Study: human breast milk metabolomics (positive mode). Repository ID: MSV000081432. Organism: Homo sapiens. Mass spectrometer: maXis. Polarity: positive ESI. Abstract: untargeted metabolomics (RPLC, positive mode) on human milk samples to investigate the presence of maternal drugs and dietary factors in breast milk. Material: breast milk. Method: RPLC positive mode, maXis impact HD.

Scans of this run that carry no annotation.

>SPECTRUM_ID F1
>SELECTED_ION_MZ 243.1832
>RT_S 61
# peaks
77.038 | 11%
81.069 | 44%
82.076 | 10%
84.079 | 39%
85.066 | 10%
97.028 | 11%
99.045 | 29%
99.065 | 13%
101.021 | 7%
102.091 | 100%
105.067 | 7%
106.967 | 7%
111.041 | 9%
122.108 | 8%
123.116 | 17%
124.050 | 12%
124.994 | 7%
125.071 | 7%
128.113 | 7%
129.112 | 9%
134.943 | 10%
145.050 | 83%
146.053 | 8%
146.122 | 9%
155.037 | 8%
160.921 | 7%
162.070 | 8%
178.916 | 12%
180.005 | 9%
183.107 | 8%
184.082 | 8%
198.951 | 9%
202.025 | 8%
202.108 | 59%
203.118 | 15%
203.947 | 7%
$$$$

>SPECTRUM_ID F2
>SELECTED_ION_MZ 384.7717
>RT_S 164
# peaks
81.069 | 6%
84.082 | 3%
88.978 | 2%
95.084 | 7%
101.971 | 2%
102.069 | 2%
102.091 | 100%
103.095 | 9%
104.095 | 3%
108.090 | 2%
110.079 | 3%
110.098 | 3%
123.117 | 24%
124.119 | 2%
128.107 | 8%
129.113 | 3%
139.080 | 3%
145.050 | 7%
151.029 | 3%
162.077 | 3%
166.071 | 3%
166.156 | 5%
184.170 | 5%
193.140 | 6%
202.107 | 28%
202.958 | 2%
203.109 | 5%
228.123 | 7%
241.151 | 3%
250.943 | 3%
284.188 | 11%
302.201 | 8%
322.213 | 3%
324.211 | 6%
368.173 | 2%
371.223 | 3%
$$$$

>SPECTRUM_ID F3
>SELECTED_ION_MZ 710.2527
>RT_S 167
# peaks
89.085 | 15%
127.056 | 23%
129.100 | 37%
130.086 | 18%
136.075 | 33%
147.112 | 28%
157.061 | 28%
167.042 | 36%
173.133 | 16%
226.084 | 20%
231.095 | 18%
268.093 | 24%
269.092 | 22%
296.088 | 29%
310.176 | 100%
311.178 | 16%
355.122 | 33%
421.205 | 16%
425.127 | 26%
439.216 | 20%
484.163 | 17%
485.172 | 15%
494.150 | 29%
540.266 | 41%
541.271 | 22%
542.243 | 20%
583.261 | 17%
603.774 | 17%
607.240 | 21%
612.269 | 21%
612.787 | 17%
613.291 | 18%
653.347 | 28%
661.270 | 41%
661.763 | 44%
662.269 | 15%
$$$$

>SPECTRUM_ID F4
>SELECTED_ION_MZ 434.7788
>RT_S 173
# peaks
81.070 | 16%
84.083 | 11%
86.103 | 7%
102.091 | 47%
109.101 | 7%
123.116 | 19%
132.088 | 7%
137.076 | 7%
145.051 | 32%
162.070 | 7%
168.116 | 7%
184.136 | 7%
187.022 | 7%
202.108 | 100%
203.108 | 27%
206.146 | 7%
217.104 | 7%
227.162 | 7%
228.123 | 21%
243.142 | 7%
245.142 | 12%
249.999 | 9%
252.129 | 9%
278.052 | 7%
284.186 | 34%
285.127 | 7%
285.189 | 9%
285.221 | 7%
303.205 | 10%
311.033 | 7%
324.213 | 9%
334.714 | 9%
337.841 | 8%
402.221 | 14%
403.221 | 7%
434.781 | 14%
$$$$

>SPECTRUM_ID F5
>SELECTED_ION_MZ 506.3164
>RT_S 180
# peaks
89.059 | 53%
101.068 | 18%
115.084 | 9%
133.085 | 100%
138.055 | 10%
145.086 | 24%
171.976 | 12%
174.091 | 12%
175.094 | 10%
177.109 | 16%
189.111 | 19%
196.029 | 12%
198.126 | 11%
207.121 | 16%
209.089 | 10%
215.030 | 15%
219.059 | 9%
221.140 | 15%
226.116 | 20%
227.144 | 14%
231.110 | 10%
233.133 | 13%
238.014 | 15%
261.182 | 10%
270.186 | 11%
284.144 | 11%
311.948 | 12%
321.906 | 10%
328.160 | 11%
332.173 | 12%
345.177 | 21%
346.979 | 9%
427.240 | 9%
442.285 | 9%
449.256 | 9%
489.294 | 20%
$$$$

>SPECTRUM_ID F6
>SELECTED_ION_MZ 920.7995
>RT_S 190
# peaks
83.982 | 53%
120.081 | 51%
138.057 | 50%
153.051 | 51%
156.071 | 55%
167.043 | 57%
197.124 | 56%
204.078 | 54%
211.144 | 49%
233.166 | 93%
274.091 | 63%
275.090 | 77%
294.122 | 55%
319.173 | 100%
319.241 | 57%
323.163 | 48%
405.212 | 55%
474.792 | 51%
495.227 | 57%
503.742 | 57%
505.744 | 54%
557.320 | 55%
583.448 | 56%
604.786 | 48%
631.797 | 49%
654.813 | 48%
659.184 | 51%
726.886 | 52%
789.977 | 56%
790.992 | 62%
801.945 | 55%
811.407 | 51%
826.728 | 49%
909.781 | 58%
915.119 | 58%
920.787 | 54%
$$$$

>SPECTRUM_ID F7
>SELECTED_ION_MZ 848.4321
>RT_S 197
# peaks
98.062 | 7%
112.084 | 7%
128.019 | 7%
143.110 | 7%
147.112 | 7%
158.099 | 9%
175.110 | 7%
183.126 | 7%
183.150 | 49%
211.144 | 40%
217.078 | 8%
255.141 | 7%
257.207 | 8%
261.145 | 13%
263.150 | 11%
264.149 | 9%
282.161 | 7%
310.185 | 9%
324.082 | 7%
358.195 | 100%
359.196 | 18%
404.200 | 7%
425.184 | 9%
450.356 | 7%
556.339 | 7%
613.282 | 7%
613.800 | 7%
614.299 | 7%
657.823 | 7%
665.390 | 7%
695.662 | 8%
714.846 | 7%
718.880 | 7%
719.861 | 7%
808.059 | 8%
837.420 | 7%
$$$$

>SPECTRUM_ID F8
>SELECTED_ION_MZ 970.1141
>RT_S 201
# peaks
133.061 | 100%
172.070 | 28%
183.150 | 59%
189.068 | 27%
199.073 | 31%
211.146 | 34%
213.086 | 31%
231.096 | 42%
264.101 | 50%
286.105 | 33%
303.110 | 29%
310.176 | 28%
321.123 | 25%
326.171 | 32%
340.181 | 25%
419.138 | 28%
435.174 | 36%
436.155 | 24%
439.219 | 24%
447.742 | 23%
455.215 | 32%
491.249 | 23%
512.291 | 53%
540.267 | 26%
542.246 | 27%
546.758 | 25%
555.760 | 38%
556.265 | 41%
566.200 | 29%
613.285 | 30%
613.800 | 41%
653.777 | 25%
654.290 | 27%
785.848 | 34%
825.413 | 29%
966.964 | 25%
$$$$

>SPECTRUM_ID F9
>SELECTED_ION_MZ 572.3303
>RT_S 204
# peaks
110.071 | 63%
141.102 | 6%
169.099 | 10%
169.135 | 9%
183.149 | 100%
184.108 | 7%
184.152 | 14%
201.120 | 5%
205.120 | 9%
207.088 | 7%
211.144 | 49%
212.103 | 6%
212.147 | 8%
235.085 | 6%
252.109 | 32%
265.131 | 13%
282.182 | 24%
298.172 | 6%
308.185 | 26%
308.685 | 9%
325.186 | 8%
334.187 | 12%
351.210 | 6%
365.206 | 34%
365.706 | 11%
379.173 | 14%
379.233 | 11%
405.227 | 9%
413.732 | 16%
448.229 | 26%
456.275 | 6%
474.241 | 6%
478.298 | 13%
479.307 | 6%
519.268 | 15%
520.264 | 6%
$$$$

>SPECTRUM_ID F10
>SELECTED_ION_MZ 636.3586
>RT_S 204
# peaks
86.097 | 20%
110.071 | 100%
159.112 | 24%
169.133 | 36%
180.115 | 19%
183.149 | 88%
184.155 | 24%
201.122 | 22%
205.120 | 43%
208.109 | 37%
209.095 | 31%
211.147 | 37%
236.120 | 25%
237.138 | 28%
252.108 | 38%
265.132 | 26%
294.179 | 48%
295.186 | 25%
322.178 | 33%
363.204 | 69%
363.710 | 20%
392.226 | 19%
393.214 | 32%
415.255 | 29%
420.227 | 48%
420.267 | 21%
448.229 | 53%
449.235 | 21%
468.752 | 33%
469.255 | 39%
520.263 | 22%
525.794 | 28%
545.272 | 30%
560.355 | 33%
588.351 | 41%
589.352 | 24%
$$$$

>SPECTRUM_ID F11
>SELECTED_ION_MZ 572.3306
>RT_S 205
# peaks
86.095 | 8%
110.071 | 46%
159.112 | 9%
169.133 | 10%
183.149 | 100%
184.153 | 10%
205.118 | 12%
207.090 | 13%
211.144 | 48%
212.151 | 13%
224.109 | 10%
252.110 | 27%
263.140 | 8%
265.158 | 8%
270.123 | 7%
282.180 | 30%
306.188 | 8%
308.183 | 18%
308.686 | 19%
325.184 | 9%
334.189 | 11%
351.179 | 10%
351.209 | 8%
365.207 | 25%
365.704 | 21%
366.206 | 14%
377.157 | 8%
377.227 | 11%
379.173 | 11%
379.237 | 9%
405.227 | 9%
448.231 | 16%
450.306 | 7%
478.304 | 9%
513.782 | 7%
519.264 | 22%
$$$$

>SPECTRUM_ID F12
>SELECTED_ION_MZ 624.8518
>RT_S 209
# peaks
123.012 | 2%
126.014 | 2%
186.961 | 2%
226.121 | 4%
226.973 | 2%
252.937 | 2%
268.986 | 2%
274.933 | 3%
277.178 | 2%
291.941 | 2%
292.921 | 2%
294.937 | 3%
304.903 | 2%
331.954 | 5%
347.968 | 2%
351.958 | 2%
370.952 | 3%
373.968 | 2%
393.972 | 4%
395.970 | 2%
413.979 | 4%
415.974 | 5%
433.984 | 2%
455.989 | 6%
457.977 | 3%
475.995 | 7%
477.989 | 7%
538.001 | 2%
540.006 | 14%
541.009 | 3%
541.094 | 2%
558.015 | 8%
559.019 | 2%
622.027 | 100%
622.124 | 2%
623.031 | 29%
$$$$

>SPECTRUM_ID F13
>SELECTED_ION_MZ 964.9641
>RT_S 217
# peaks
104.055 | 9%
134.062 | 9%
140.066 | 9%
143.120 | 9%
159.091 | 12%
183.151 | 41%
184.159 | 15%
189.120 | 12%
197.126 | 9%
199.077 | 9%
204.087 | 12%
207.079 | 9%
211.148 | 30%
212.148 | 9%
231.101 | 12%
232.135 | 13%
270.137 | 10%
282.171 | 10%
286.175 | 100%
287.180 | 14%
385.243 | 10%
504.766 | 13%
666.837 | 9%
667.818 | 9%
678.059 | 10%
687.345 | 10%
707.863 | 9%
729.356 | 11%
781.857 | 9%
817.972 | 9%
823.770 | 9%
840.122 | 9%
858.384 | 16%
858.903 | 9%
875.419 | 10%
938.472 | 9%
$$$$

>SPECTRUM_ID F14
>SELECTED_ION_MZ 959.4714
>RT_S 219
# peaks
59.019 | 5%
102.056 | 4%
133.061 | 5%
143.120 | 9%
170.127 | 5%
183.151 | 36%
185.127 | 5%
187.053 | 4%
187.140 | 8%
189.127 | 11%
211.145 | 15%
212.152 | 5%
252.138 | 7%
264.101 | 5%
286.177 | 100%
287.178 | 12%
287.223 | 5%
344.141 | 5%
385.246 | 13%
509.228 | 6%
530.539 | 5%
552.240 | 4%
563.282 | 5%
594.283 | 5%
602.994 | 5%
616.280 | 4%
666.626 | 4%
716.338 | 5%
751.896 | 5%
758.347 | 5%
798.740 | 6%
858.898 | 5%
874.449 | 4%
877.226 | 5%
877.944 | 6%
956.117 | 4%
$$$$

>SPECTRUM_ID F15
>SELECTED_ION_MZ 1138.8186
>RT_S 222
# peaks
84.045 | 5%
87.105 | 6%
129.132 | 5%
138.053 | 6%
157.094 | 5%
169.068 | 6%
183.147 | 21%
189.126 | 8%
201.124 | 8%
204.089 | 9%
211.143 | 16%
212.148 | 8%
271.122 | 6%
282.752 | 7%
286.176 | 100%
287.181 | 17%
332.224 | 6%
366.136 | 10%
385.243 | 13%
388.169 | 5%
576.149 | 5%
708.355 | 5%
718.353 | 6%
881.004 | 6%
888.494 | 6%
896.668 | 5%
902.296 | 6%
951.427 | 5%
969.717 | 5%
1004.662 | 6%
1042.483 | 6%
1049.845 | 6%
1056.935 | 6%
1063.881 | 5%
1067.279 | 5%
1130.676 | 7%
$$$$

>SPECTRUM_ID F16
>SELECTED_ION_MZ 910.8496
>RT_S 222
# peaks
86.096 | 5%
101.069 | 6%
110.073 | 5%
120.080 | 22%
127.123 | 4%
129.104 | 5%
136.077 | 4%
138.057 | 4%
141.103 | 5%
158.134 | 4%
163.003 | 5%
181.061 | 4%
183.150 | 15%
189.122 | 6%
201.086 | 10%
204.088 | 4%
211.146 | 19%
233.165 | 17%
234.168 | 8%
240.101 | 4%
261.158 | 13%
286.176 | 100%
287.178 | 13%
299.207 | 5%
349.172 | 4%
363.201 | 5%
370.205 | 5%
385.245 | 6%
395.207 | 4%
397.062 | 4%
527.773 | 4%
610.321 | 5%
664.355 | 6%
791.011 | 4%
813.385 | 5%
889.906 | 6%
$$$$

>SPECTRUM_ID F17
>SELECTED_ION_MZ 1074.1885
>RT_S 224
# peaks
86.096 | 2%
133.060 | 2%
138.056 | 3%
183.150 | 25%
184.154 | 3%
189.123 | 8%
197.124 | 3%
204.083 | 2%
211.144 | 16%
212.145 | 3%
213.153 | 3%
227.071 | 2%
244.091 | 5%
284.168 | 2%
286.176 | 100%
287.180 | 16%
288.178 | 2%
315.132 | 3%
366.141 | 2%
385.245 | 4%
386.242 | 2%
429.239 | 2%
658.297 | 2%
667.789 | 2%
686.405 | 3%
774.670 | 4%
775.343 | 3%
812.716 | 2%
896.724 | 3%
902.073 | 3%
939.759 | 2%
940.122 | 2%
940.429 | 3%
978.770 | 2%
978.820 | 2%
1011.830 | 2%
$$$$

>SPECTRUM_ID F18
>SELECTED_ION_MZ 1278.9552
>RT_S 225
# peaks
96.046 | 12%
138.053 | 44%
144.062 | 26%
167.035 | 19%
168.065 | 48%
185.165 | 12%
187.078 | 16%
204.086 | 54%
211.144 | 24%
286.176 | 100%
287.182 | 22%
292.103 | 12%
293.104 | 13%
335.038 | 13%
350.144 | 12%
366.142 | 47%
400.385 | 14%
402.244 | 12%
490.096 | 14%
497.299 | 12%
569.216 | 21%
877.338 | 12%
879.411 | 12%
918.929 | 12%
973.721 | 12%
974.162 | 12%
980.077 | 13%
1017.802 | 13%
1068.158 | 13%
1073.583 | 15%
1107.918 | 14%
1148.007 | 12%
1161.633 | 13%
1184.235 | 15%
1270.162 | 13%
1278.967 | 13%
$$$$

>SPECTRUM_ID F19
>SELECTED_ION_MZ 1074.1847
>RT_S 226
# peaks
80.949 | 14%
101.109 | 18%
116.082 | 15%
138.057 | 18%
168.067 | 22%
184.155 | 16%
187.139 | 14%
188.109 | 12%
204.081 | 13%
205.081 | 12%
211.147 | 12%
212.152 | 13%
213.110 | 15%
222.135 | 15%
284.117 | 13%
284.821 | 13%
286.175 | 100%
287.176 | 14%
296.202 | 14%
298.152 | 12%
343.138 | 16%
366.137 | 17%
367.136 | 14%
368.188 | 12%
414.225 | 14%
480.209 | 13%
518.769 | 13%
671.384 | 14%
712.780 | 13%
724.396 | 13%
774.681 | 12%
831.559 | 13%
849.384 | 16%
902.797 | 14%
940.720 | 12%
1001.426 | 12%
$$$$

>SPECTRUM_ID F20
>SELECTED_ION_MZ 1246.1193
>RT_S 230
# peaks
96.046 | 17%
98.062 | 8%
126.056 | 15%
128.075 | 9%
136.077 | 14%
138.057 | 79%
144.064 | 15%
168.065 | 66%
183.146 | 13%
186.075 | 26%
201.101 | 9%
204.087 | 100%
205.094 | 14%
261.175 | 9%
281.124 | 11%
286.177 | 38%
287.176 | 16%
288.176 | 10%
292.111 | 10%
366.139 | 86%
367.149 | 18%
385.199 | 8%
385.239 | 13%
386.253 | 10%
498.283 | 9%
512.203 | 19%
527.237 | 10%
687.423 | 11%
728.623 | 10%
732.271 | 13%
848.346 | 8%
894.602 | 8%
978.919 | 15%
1103.046 | 12%
1103.517 | 11%
1243.963 | 9%
$$$$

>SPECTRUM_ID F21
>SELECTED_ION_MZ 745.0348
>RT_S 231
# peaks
109.070 | 6%
136.075 | 6%
169.058 | 6%
175.074 | 6%
183.150 | 48%
184.157 | 7%
185.053 | 8%
189.088 | 6%
189.125 | 14%
211.145 | 35%
212.149 | 7%
217.076 | 10%
242.080 | 13%
245.073 | 8%
259.088 | 5%
260.086 | 7%
284.090 | 6%
286.176 | 100%
287.178 | 23%
289.179 | 6%
301.112 | 6%
325.117 | 7%
329.112 | 6%
347.119 | 10%
385.237 | 7%
398.144 | 9%
413.127 | 5%
430.153 | 6%
516.251 | 5%
527.182 | 5%
546.216 | 6%
636.768 | 5%
655.351 | 8%
668.295 | 6%
719.125 | 5%
724.821 | 6%
$$$$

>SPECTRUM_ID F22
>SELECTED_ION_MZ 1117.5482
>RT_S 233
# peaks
113.077 | 9%
126.055 | 10%
133.069 | 10%
136.075 | 12%
138.052 | 31%
139.055 | 10%
144.063 | 12%
167.145 | 9%
168.063 | 21%
186.076 | 25%
186.156 | 11%
189.094 | 10%
204.087 | 24%
211.140 | 15%
212.109 | 10%
233.931 | 9%
263.135 | 9%
286.176 | 100%
287.176 | 17%
293.191 | 9%
311.079 | 17%
333.062 | 70%
334.062 | 35%
350.165 | 9%
355.046 | 24%
366.139 | 22%
368.143 | 12%
385.239 | 13%
386.208 | 9%
710.802 | 10%
801.357 | 9%
836.885 | 9%
910.948 | 9%
930.715 | 9%
940.413 | 9%
1117.539 | 14%
$$$$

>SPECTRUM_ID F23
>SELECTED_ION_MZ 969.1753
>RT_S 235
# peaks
110.089 | 15%
136.075 | 13%
183.109 | 14%
214.077 | 15%
232.111 | 12%
233.087 | 13%
311.082 | 24%
333.061 | 46%
334.068 | 20%
348.980 | 13%
355.039 | 21%
366.141 | 14%
385.049 | 36%
386.067 | 12%
424.175 | 13%
456.255 | 12%
502.721 | 14%
543.890 | 14%
582.996 | 12%
609.836 | 13%
659.104 | 100%
659.199 | 17%
660.099 | 29%
661.097 | 18%
666.856 | 14%
672.742 | 12%
681.083 | 19%
683.079 | 17%
686.214 | 12%
697.047 | 18%
716.978 | 13%
749.857 | 12%
837.128 | 13%
850.907 | 14%
874.418 | 12%
930.031 | 12%
$$$$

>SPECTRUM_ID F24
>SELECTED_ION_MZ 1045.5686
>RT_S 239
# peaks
86.097 | 37%
110.072 | 44%
119.082 | 32%
169.133 | 35%
197.127 | 56%
204.087 | 39%
209.057 | 44%
226.084 | 44%
243.110 | 58%
252.110 | 68%
280.166 | 84%
298.179 | 35%
365.205 | 39%
372.155 | 92%
373.154 | 53%
398.238 | 32%
413.726 | 33%
426.229 | 59%
427.243 | 43%
464.232 | 37%
485.235 | 100%
486.240 | 35%
572.318 | 75%
598.319 | 54%
627.352 | 43%
658.378 | 35%
666.360 | 33%
692.346 | 34%
701.383 | 57%
711.388 | 33%
712.376 | 36%
782.922 | 36%
784.932 | 43%
785.929 | 43%
862.483 | 50%
863.491 | 42%
$$$$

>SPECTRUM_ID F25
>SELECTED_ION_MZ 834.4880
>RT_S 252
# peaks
45.920 | 14%
86.099 | 15%
112.071 | 14%
119.051 | 18%
127.105 | 16%
129.102 | 38%
133.093 | 15%
136.075 | 100%
147.109 | 22%
159.091 | 39%
169.132 | 29%
170.058 | 35%
183.074 | 14%
195.090 | 17%
196.090 | 14%
200.101 | 20%
213.115 | 16%
215.100 | 20%
226.125 | 18%
226.154 | 21%
227.105 | 20%
235.145 | 18%
257.137 | 19%
263.184 | 14%
268.160 | 30%
312.159 | 16%
328.174 | 17%
359.199 | 27%
417.222 | 14%
452.218 | 14%
467.237 | 18%
525.249 | 16%
569.279 | 17%
573.313 | 16%
677.383 | 23%
830.463 | 15%
$$$$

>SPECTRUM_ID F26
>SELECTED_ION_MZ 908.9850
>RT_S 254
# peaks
84.080 | 36%
86.094 | 29%
110.073 | 28%
111.076 | 21%
119.051 | 31%
127.085 | 26%
129.106 | 29%
130.065 | 35%
136.077 | 100%
137.077 | 23%
157.098 | 27%
169.135 | 37%
170.132 | 24%
185.093 | 27%
185.165 | 22%
186.121 | 31%
195.117 | 23%
197.124 | 21%
217.134 | 21%
226.119 | 30%
242.112 | 24%
242.145 | 26%
245.077 | 23%
268.132 | 26%
285.184 | 21%
286.142 | 47%
291.163 | 43%
300.118 | 23%
312.176 | 23%
329.147 | 25%
355.693 | 21%
507.227 | 40%
573.317 | 29%
584.289 | 23%
718.368 | 21%
908.985 | 36%
$$$$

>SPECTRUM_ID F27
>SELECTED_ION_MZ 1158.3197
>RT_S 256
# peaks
136.077 | 30%
138.058 | 15%
197.132 | 19%
199.182 | 51%
205.117 | 18%
212.146 | 15%
214.156 | 15%
227.175 | 100%
243.108 | 22%
298.175 | 16%
340.265 | 18%
341.252 | 20%
366.142 | 27%
426.230 | 16%
448.233 | 18%
454.301 | 22%
519.262 | 16%
545.296 | 16%
572.324 | 16%
582.367 | 18%
583.367 | 15%
669.390 | 16%
711.402 | 15%
729.393 | 18%
730.420 | 19%
784.945 | 16%
785.443 | 27%
785.945 | 15%
807.460 | 14%
862.482 | 34%
863.478 | 17%
871.513 | 17%
952.537 | 15%
1143.650 | 45%
1144.663 | 30%
1145.655 | 21%
$$$$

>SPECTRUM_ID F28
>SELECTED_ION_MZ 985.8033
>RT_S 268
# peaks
84.080 | 22%
86.093 | 22%
110.072 | 30%
114.092 | 17%
120.079 | 36%
129.102 | 100%
130.107 | 27%
136.076 | 32%
142.086 | 43%
150.070 | 16%
159.093 | 16%
168.065 | 15%
169.134 | 26%
173.127 | 25%
182.089 | 17%
186.078 | 15%
187.142 | 16%
197.129 | 17%
199.184 | 14%
211.142 | 14%
213.098 | 17%
226.119 | 16%
229.118 | 16%
251.148 | 14%
257.113 | 46%
261.158 | 16%
328.150 | 34%
448.231 | 19%
467.260 | 14%
475.219 | 17%
489.272 | 20%
495.310 | 15%
602.336 | 15%
622.386 | 15%
922.007 | 17%
945.524 | 15%
$$$$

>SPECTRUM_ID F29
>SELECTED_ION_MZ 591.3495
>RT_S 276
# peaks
75.920 | 2%
91.052 | 7%
92.057 | 2%
117.068 | 3%
173.098 | 2%
177.060 | 2%
179.087 | 2%
191.084 | 3%
192.094 | 3%
198.091 | 2%
205.101 | 3%
207.121 | 2%
218.106 | 3%
219.993 | 2%
231.107 | 2%
232.923 | 2%
233.134 | 24%
234.136 | 8%
244.119 | 2%
268.252 | 2%
278.190 | 100%
278.238 | 2%
279.194 | 22%
280.197 | 6%
284.992 | 2%
293.192 | 2%
307.948 | 2%
350.107 | 1%
359.188 | 2%
391.217 | 2%
401.089 | 2%
406.854 | 2%
458.850 | 2%
482.236 | 2%
493.724 | 2%
527.324 | 2%
$$$$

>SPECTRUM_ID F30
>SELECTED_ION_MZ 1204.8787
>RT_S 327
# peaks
96.045 | 21%
97.028 | 16%
97.051 | 20%
120.081 | 34%
126.051 | 19%
136.076 | 19%
138.055 | 45%
144.067 | 44%
159.078 | 37%
168.067 | 22%
186.078 | 37%
187.112 | 18%
187.967 | 16%
198.121 | 23%
204.086 | 100%
211.147 | 23%
226.117 | 51%
229.123 | 17%
241.088 | 15%
274.087 | 28%
333.196 | 15%
335.169 | 23%
353.388 | 16%
366.139 | 39%
369.215 | 20%
406.205 | 15%
498.333 | 16%
563.343 | 19%
586.550 | 16%
626.667 | 16%
638.591 | 18%
649.974 | 16%
675.349 | 17%
698.061 | 16%
735.638 | 17%
1195.907 | 18%
$$$$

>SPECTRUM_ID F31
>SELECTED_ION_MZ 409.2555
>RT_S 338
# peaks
101.059 | 12%
125.094 | 11%
145.103 | 9%
146.103 | 9%
147.114 | 10%
148.994 | 13%
149.127 | 9%
159.123 | 10%
162.134 | 11%
180.107 | 9%
185.095 | 9%
187.161 | 10%
195.095 | 9%
203.145 | 8%
209.144 | 11%
231.067 | 9%
235.128 | 13%
245.108 | 9%
249.098 | 11%
249.971 | 10%
271.927 | 11%
274.948 | 9%
280.167 | 9%
292.175 | 15%
300.204 | 12%
303.149 | 13%
311.131 | 8%
319.251 | 9%
322.184 | 10%
331.123 | 10%
342.836 | 10%
345.185 | 9%
355.262 | 15%
367.175 | 10%
370.913 | 9%
409.255 | 100%
$$$$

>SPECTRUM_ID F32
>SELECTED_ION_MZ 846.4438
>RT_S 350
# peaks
60.090 | 3%
91.056 | 3%
101.080 | 3%
103.039 | 3%
105.073 | 3%
107.085 | 4%
111.043 | 4%
119.085 | 100%
120.089 | 15%
121.041 | 3%
129.055 | 11%
129.105 | 4%
133.066 | 4%
135.081 | 56%
136.083 | 5%
147.064 | 9%
163.049 | 2%
178.090 | 3%
199.072 | 2%
217.132 | 3%
226.946 | 2%
233.120 | 3%
263.122 | 4%
278.109 | 2%
281.139 | 32%
282.146 | 4%
295.126 | 5%
386.221 | 2%
415.211 | 78%
415.261 | 3%
416.215 | 24%
417.214 | 3%
432.237 | 5%
437.194 | 39%
437.246 | 3%
732.321 | 3%
$$$$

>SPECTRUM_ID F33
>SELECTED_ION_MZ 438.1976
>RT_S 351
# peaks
65.930 | 2%
129.053 | 2%
135.082 | 2%
136.089 | 2%
147.126 | 3%
155.030 | 3%
164.076 | 2%
169.081 | 4%
197.083 | 3%
203.032 | 2%
205.065 | 3%
210.117 | 3%
228.137 | 2%
259.083 | 2%
264.017 | 3%
268.041 | 2%
283.220 | 2%
290.743 | 2%
294.747 | 2%
303.121 | 18%
303.162 | 2%
304.124 | 2%
313.207 | 2%
318.151 | 2%
338.204 | 2%
339.232 | 3%
355.379 | 3%
356.921 | 2%
357.172 | 5%
385.194 | 2%
390.126 | 2%
391.717 | 2%
432.445 | 2%
436.111 | 4%
436.481 | 3%
438.197 | 100%
$$$$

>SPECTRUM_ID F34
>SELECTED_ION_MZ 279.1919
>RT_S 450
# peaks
95.085 | 11%
117.068 | 9%
119.083 | 9%
121.029 | 35%
127.942 | 7%
128.065 | 10%
131.942 | 12%
133.058 | 9%
136.112 | 10%
149.023 | 100%
149.051 | 9%
150.026 | 16%
151.032 | 9%
151.107 | 11%
153.938 | 8%
156.897 | 10%
161.098 | 10%
167.031 | 8%
172.876 | 7%
173.109 | 11%
178.080 | 7%
190.083 | 10%
191.084 | 10%
193.097 | 9%
201.045 | 8%
202.047 | 8%
203.865 | 10%
204.090 | 16%
218.106 | 15%
219.053 | 10%
219.934 | 7%
227.894 | 8%
228.891 | 8%
233.132 | 19%
246.888 | 9%
263.894 | 7%
$$$$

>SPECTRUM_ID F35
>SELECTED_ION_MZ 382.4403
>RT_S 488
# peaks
84.080 | 6%
106.074 | 6%
109.103 | 6%
141.990 | 6%
147.114 | 5%
148.991 | 6%
157.011 | 6%
160.972 | 5%
162.973 | 6%
182.997 | 6%
184.079 | 7%
185.019 | 5%
185.883 | 6%
193.159 | 6%
202.126 | 8%
214.256 | 13%
215.138 | 6%
215.258 | 10%
222.999 | 6%
223.091 | 6%
238.067 | 7%
242.287 | 5%
243.287 | 6%
248.171 | 5%
256.067 | 6%
263.133 | 5%
264.266 | 10%
282.275 | 5%
285.231 | 5%
291.262 | 5%
295.211 | 5%
299.104 | 5%
305.904 | 5%
311.124 | 7%
324.143 | 7%
382.439 | 100%
$$$$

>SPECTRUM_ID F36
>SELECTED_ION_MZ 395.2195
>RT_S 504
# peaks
100.954 | 21%
116.974 | 40%
116.986 | 26%
118.977 | 15%
124.999 | 23%
129.990 | 17%
131.000 | 17%
132.996 | 17%
139.007 | 15%
142.996 | 21%
145.014 | 33%
147.013 | 23%
153.023 | 17%
157.016 | 23%
158.993 | 25%
160.977 | 20%
169.014 | 15%
170.993 | 30%
173.014 | 31%
174.990 | 46%
176.985 | 44%
181.053 | 18%
184.071 | 50%
185.010 | 15%
185.071 | 21%
189.007 | 100%
191.003 | 15%
199.026 | 31%
201.041 | 15%
257.112 | 15%
264.268 | 29%
265.275 | 21%
313.167 | 20%
331.173 | 16%
349.186 | 15%
351.186 | 15%
$$$$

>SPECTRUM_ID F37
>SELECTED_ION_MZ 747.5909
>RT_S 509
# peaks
101.046 | 2%
121.102 | 2%
123.116 | 2%
133.081 | 2%
157.059 | 2%
184.073 | 6%
236.233 | 2%
237.108 | 2%
252.015 | 2%
267.267 | 2%
278.142 | 2%
284.057 | 2%
307.303 | 2%
363.284 | 2%
368.246 | 2%
386.260 | 2%
387.253 | 2%
394.926 | 2%
398.684 | 2%
407.297 | 8%
427.141 | 2%
427.318 | 2%
448.848 | 2%
451.991 | 2%
462.321 | 3%
463.318 | 2%
477.079 | 2%
482.370 | 2%
489.370 | 2%
603.538 | 2%
604.536 | 3%
606.194 | 2%
609.155 | 2%
712.345 | 2%
716.984 | 2%
747.592 | 100%
$$$$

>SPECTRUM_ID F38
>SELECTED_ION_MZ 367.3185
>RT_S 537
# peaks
101.056 | 8%
109.116 | 10%
135.116 | 10%
137.060 | 11%
147.037 | 11%
147.114 | 11%
152.140 | 8%
159.081 | 21%
165.158 | 8%
170.102 | 13%
177.166 | 13%
179.103 | 9%
180.109 | 9%
191.139 | 9%
195.098 | 8%
209.153 | 17%
213.168 | 8%
223.096 | 8%
223.204 | 8%
233.112 | 10%
237.108 | 10%
250.107 | 8%
251.155 | 10%
254.286 | 9%
261.256 | 8%
275.163 | 10%
279.220 | 12%
292.094 | 10%
303.235 | 8%
307.279 | 8%
319.216 | 10%
321.204 | 13%
326.208 | 8%
365.104 | 21%
365.178 | 13%
367.319 | 100%
$$$$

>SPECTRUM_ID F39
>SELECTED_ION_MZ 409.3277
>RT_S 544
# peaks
82.062 | 9%
86.096 | 14%
96.078 | 10%
104.110 | 10%
116.979 | 9%
118.970 | 10%
121.097 | 9%
125.001 | 34%
139.110 | 9%
147.131 | 9%
148.073 | 7%
155.106 | 10%
165.162 | 7%
170.992 | 8%
172.095 | 8%
184.074 | 100%
185.070 | 9%
186.081 | 11%
188.958 | 8%
209.112 | 8%
227.201 | 8%
228.894 | 8%
230.162 | 8%
236.098 | 7%
236.236 | 9%
237.144 | 11%
262.255 | 8%
264.270 | 88%
265.274 | 19%
267.120 | 8%
277.214 | 8%
305.278 | 9%
351.216 | 7%
359.182 | 9%
365.344 | 10%
407.250 | 8%
$$$$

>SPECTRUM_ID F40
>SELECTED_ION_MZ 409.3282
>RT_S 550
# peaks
65.087 | 5%
76.940 | 3%
79.054 | 3%
82.064 | 3%
88.980 | 3%
94.065 | 5%
96.080 | 3%
104.104 | 6%
107.049 | 4%
115.966 | 3%
121.101 | 7%
125.001 | 11%
133.100 | 4%
141.188 | 4%
160.123 | 4%
172.103 | 4%
174.995 | 4%
175.995 | 3%
184.074 | 100%
185.075 | 5%
186.097 | 3%
209.023 | 3%
213.165 | 4%
239.227 | 4%
242.290 | 4%
243.288 | 4%
251.135 | 4%
259.960 | 4%
264.268 | 49%
265.270 | 15%
266.271 | 4%
267.276 | 4%
296.983 | 4%
301.142 | 4%
368.368 | 3%
368.397 | 4%
$$$$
